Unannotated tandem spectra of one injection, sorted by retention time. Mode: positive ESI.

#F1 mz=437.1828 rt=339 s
Major, >20%: [127.0914 / 145.0975 / 175.1477 / 185.0580 / 187.1119 / 198.9570 / 201.0877 / 203.0680 / 236.0330 / 253.1424 / 282.1508 / 283.1580 / 293.1709 / 299.0852 / 303.1158 / 304.1139 / 305.9979 / 315.1656 / 318.8578 / 355.1596 / 356.1693 / 434.3878]

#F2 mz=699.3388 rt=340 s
Major, >20%: [107.9682 / 147.1206 / 171.1100 / 175.1636 / 183.1167 / 210.0756 / 218.1239 / 225.1604 / 226.9569 / 256.2041 / 285.2247 / 303.2401 / 328.9544 / 358.1703 / 394.9078 / 437.1908 / 438.2014 / 560.0681 / 575.1857 / 585.3032 / 589.2628 / 696.4443]

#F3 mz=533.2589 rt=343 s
Major, >20%: [121.0996 / 143.0863 / 172.0408 / 200.1268 / 209.0790 / 211.2110 / 229.2222 / 246.9122 / 272.9280 / 281.0826 / 282.0978 / 294.0990 / 294.9323 / 311.1829 / 332.2368 / 340.0926 / 351.2065 / 356.1773 / 391.1680 / 425.0198 / 488.3284 / 531.2947]

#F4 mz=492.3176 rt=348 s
Major, >20%: [119.0830 / 184.0730 / 389.2650 / 405.2626 / 406.2614]
Minor, <20%: [95.0900 / 96.0871 / 133.1042 / 135.1160 / 145.0993 / 153.0596 / 159.1146 / 161.1284 / 198.1019 / 212.1518 / 220.9311 / 259.2080 / 265.1622 / 276.1262 / 281.1290 / 312.2542 / 333.2387]

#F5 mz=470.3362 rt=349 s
Major, >20%: [236.1478 / 237.1572 / 470.3420]
Minor, <20%: [99.0830 / 109.0669 / 121.1016 / 127.1071 / 130.0815 / 135.1148 / 144.1020 / 151.0717 / 159.0683 / 173.1282 / 207.0549 / 218.1444 / 235.2418 / 250.0929 / 264.9255 / 272.9441 / 276.1327 / 301.1021 / 408.3439]

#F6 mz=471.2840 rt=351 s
Major, >20%: [236.1487]
Minor, <20%: [107.0850 / 114.0653 / 133.1041 / 145.1000 / 153.0473 / 171.0788 / 173.1388 / 175.1109 / 200.0534 / 217.1903 / 236.1882 / 237.1580 / 267.2110 / 283.1347 / 301.2059 / 326.2242 / 365.0999 / 406.1995 / 415.2459 / 449.1870 / 452.3330]

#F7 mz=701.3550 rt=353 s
Major, >20%: [107.9682 / 149.1335 / 181.0865 / 183.0710 / 203.1816 / 221.0850 / 226.9492 / 259.9223 / 287.9673 / 289.1640 / 305.1806 / 347.9063 / 352.2181 / 353.2161 / 385.1961 / 415.2297 / 436.9220 / 526.3470 / 535.2761 / 539.3201 / 564.1024 / 650.8925]

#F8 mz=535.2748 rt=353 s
Major, >20%: [104.1055 / 132.1037 / 135.0074 / 158.0310 / 179.1048 / 184.0740 / 236.1563 / 252.1019 / 255.0873 / 258.9638 / 299.0855 / 357.1994 / 359.6711 / 360.1694 / 365.2616 / 398.9721 / 409.8899 / 469.3203 / 492.2985 / 517.3637 / 531.5649 / 532.2993]

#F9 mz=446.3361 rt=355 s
Major, >20%: [236.1480 / 446.3420]
Minor, <20%: [107.0830 / 113.0580 / 144.1028 / 159.0083 / 162.1102 / 200.1352 / 227.0969 / 229.1227 / 237.1494 / 238.1569 / 247.2218 / 323.1011 / 327.9196 / 329.1750 / 336.8705 / 344.8546 / 356.1810 / 362.9358 / 379.1117 / 428.3370]

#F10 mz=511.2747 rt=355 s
Major, >20%: [107.9662 / 145.1025 / 168.9356 / 177.1580 / 183.0065 / 189.7770 / 193.9615 / 217.1612 / 220.9342 / 226.9559 / 236.9270 / 251.1329 / 255.1224 / 267.0583 / 276.9207 / 295.1510 / 309.1220 / 337.8648 / 381.1604 / 432.2590 / 449.2716 / 509.2910]

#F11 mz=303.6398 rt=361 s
Major, >20%: [104.1067 / 112.9961 / 125.0005 / 136.9280 / 162.9463 / 180.9609 / 184.0727 / 198.9660 / 212.2424 / 240.0981]
Minor, <20%: [101.9482 / 119.0823 / 130.0249 / 131.0022 / 158.0410 / 167.0449 / 181.0240 / 185.1340 / 189.1551 / 191.0374 / 203.0881 / 207.0354]

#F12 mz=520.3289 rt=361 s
Major, >20%: [184.0737 / 236.1478 / 431.2774 / 432.2782]
Minor, <20%: [105.1110 / 207.0981 / 216.1154 / 240.1018 / 256.9024 / 330.1975 / 338.2855 / 358.2421 / 365.1685 / 389.2494 / 404.9973 / 415.2838 / 433.2898 / 442.5225 / 481.2384 / 502.3419 / 503.3862 / 518.3594]

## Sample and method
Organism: Acropora yongei
Acquired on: maXis
Run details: material: coral tissue extract; extract: 70% methanol; method: C18 UPLC, positive ESI, maXis Q-TOF
Study: Coral response to environmental and endogenous stimuli
Keywords: coral, bleaching, growth, ontogeny
